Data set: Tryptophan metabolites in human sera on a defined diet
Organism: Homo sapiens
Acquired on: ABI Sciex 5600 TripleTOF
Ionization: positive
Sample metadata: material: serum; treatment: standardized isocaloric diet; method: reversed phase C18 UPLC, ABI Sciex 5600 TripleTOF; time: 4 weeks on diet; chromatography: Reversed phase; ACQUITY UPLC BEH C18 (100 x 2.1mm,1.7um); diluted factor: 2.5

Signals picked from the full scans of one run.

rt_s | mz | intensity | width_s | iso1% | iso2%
660 | 249.138 | 1.3e2 | 18 | - | -
660 | 239.263 | 9.6e1 | 60 | - | -
660 | 307.225 | 9.5e1 | 28 | - | -
660 | 163.128 | 8.2e1 | 37 | - | -
660 | 183.092 | 5.9e1 | 30 | - | -
660 | 193.102 | 5.4e1 | 18 | - | -
662 | 397.269 | 6.2e2 | 9 | - | -
662 | 416.289 | 4.7e2 | 7 | - | -
662 | 227.153 | 4.3e2 | 7 | - | -
662 | 353.290 | 3.8e2 | 30 | - | -
662 | 277.173 | 3.5e2 | 11 | - | -
662 | 433.294 | 3.0e2 | 14 | - | -
662 | 239.118 | 2.9e2 | 25 | - | -
662 | 169.102 | 2.1e2 | 14 | - | -
662 | 114.101 | 2.0e2 | 32 | - | -
662 | 159.981 | 1.9e2 | 28 | - | -
662 | 165.106 | 1.7e2 | 25 | - | -
662 | 327.251 | 1.7e2 | 14 | - | -
662 | 220.203 | 1.6e2 | 51 | - | -
662 | 367.270 | 1.5e2 | 14 | - | -
662 | 459.317 | 1.5e2 | 14 | - | -
662 | 221.139 | 1.5e2 | 37 | - | -
662 | 268.132 | 1.5e2 | 30 | - | -
662 | 110.970 | 1.4e2 | 16 | - | -
662 | 384.345 | 1.4e2 | 37 | - | -
662 | 145.968 | 1.3e2 | 18 | - | -
662 | 251.192 | 1.3e2 | 23 | - | -
662 | 131.978 | 1.1e2 | 32 | - | -
662 | 182.981 | 1.1e2 | 16 | - | -
662 | 116.080 | 1.0e2 | 69 | - | -
662 | 188.074 | 9.1e1 | 55 | - | -
662 | 195.123 | 8.7e1 | 16 | - | -
662 | 197.140 | 8.7e1 | 34 | - | -
662 | 104.017 | 8.1e1 | 34 | - | -
662 | 109.074 | 7.4e1 | 14 | - | -
662 | 253.136 | 7.1e1 | 23 | - | -
662 | 101.972 | 6.9e1 | 32 | - | -
665 | 383.254 | 7.1e2 | 9 | - | -
665 | 199.155 | 5.1e2 | 11 | - | -
665 | 354.230 | 4.7e2 | 18 | - | -
665 | 347.293 | 3.1e2 | 11 | - | -
665 | 153.142 | 2.5e2 | 25 | - | -
665 | 188.147 | 2.5e2 | 18 | - | -
665 | 249.212 | 1.8e2 | 14 | - | -
665 | 276.219 | 1.7e2 | 14 | - | -
665 | 150.142 | 1.6e2 | 51 | - | -
665 | 331.306 | 1.5e2 | 18 | - | -
665 | 170.135 | 1.1e2 | 23 | - | -
665 | 125.974 | 1.0e2 | 16 | - | -
665 | 323.189 | 1.0e2 | 11 | - | -
665 | 172.994 | 6.7e1 | 23 | - | -
667 | 345.266 | 6.8e2 | 21 | - | -
667 | 354.304 | 6.1e2 | 21 | - | -
667 | 250.205 | 5.9e2 | 23 | - | -
667 | 172.150 | 5.5e2 | 11 | - | -
667 | 479.248 | 5.4e2 | 11 | - | -
667 | 342.231 | 5.1e2 | 23 | - | -
667 | 194.136 | 4.9e2 | 21 | - | -
667 | 332.318 | 4.4e2 | 12 | - | -
667 | 155.122 | 4.3e2 | 14 | - | -
667 | 251.209 | 4.1e2 | 11 | - | -
667 | 419.285 | 3.7e2 | 9 | - | -
667 | 210.132 | 2.9e2 | 11 | - | -
667 | 109.110 | 2.7e2 | 16 | - | -
667 | 427.247 | 2.7e2 | 21 | - | -
667 | 151.126 | 2.5e2 | 11 | - | -
667 | 393.293 | 2.3e2 | 16 | - | -
667 | 344.281 | 2.2e2 | 14 | - | -
667 | 340.189 | 2.1e2 | 16 | - | -
667 | 171.097 | 1.8e2 | 34 | - | -
667 | 209.108 | 1.7e2 | 14 | - | -
667 | 274.124 | 1.6e2 | 18 | - | -
667 | 193.178 | 1.6e2 | 16 | - | -
667 | 234.116 | 1.6e2 | 44 | - | -
667 | 137.109 | 1.5e2 | 21 | - | -
667 | 158.134 | 1.5e2 | 30 | - | -
667 | 141.104 | 1.4e2 | 11 | - | -
667 | 351.345 | 1.4e2 | 76 | - | -
667 | 415.313 | 1.3e2 | 16 | - | -
667 | 99.957 | 1.3e2 | 9 | - | -
667 | 161.028 | 1.3e2 | 28 | - | -
667 | 123.066 | 1.1e2 | 16 | - | -
667 | 258.916 | 9.4e1 | 14 | - | -
667 | 157.100 | 9.1e1 | 23 | - | -
669 | 386.337 | 4.4e2 | 7 | - | -
669 | 237.174 | 3.0e2 | 25 | - | -
669 | 295.186 | 2.0e2 | 21 | - | -
669 | 327.116 | 2.0e2 | 34 | - | -
669 | 393.344 | 1.9e2 | 41 | - | -
669 | 253.208 | 1.6e2 | 25 | - | -
669 | 404.286 | 1.4e2 | 18 | - | -
669 | 351.219 | 1.4e2 | 16 | - | -
669 | 258.125 | 8.6e1 | 25 | - | -
669 | 223.121 | 8.3e1 | 16 | - | -
672 | 335.164 | 4.2e2 | 48 | - | -
672 | 311.182 | 1.9e2 | 21 | - | -
672 | 123.063 | 1.1e2 | 25 | - | -
672 | 387.247 | 1.1e2 | 21 | - | -
672 | 381.324 | 1.1e2 | 51 | - | -
672 | 129.064 | 8.1e1 | 32 | - | -
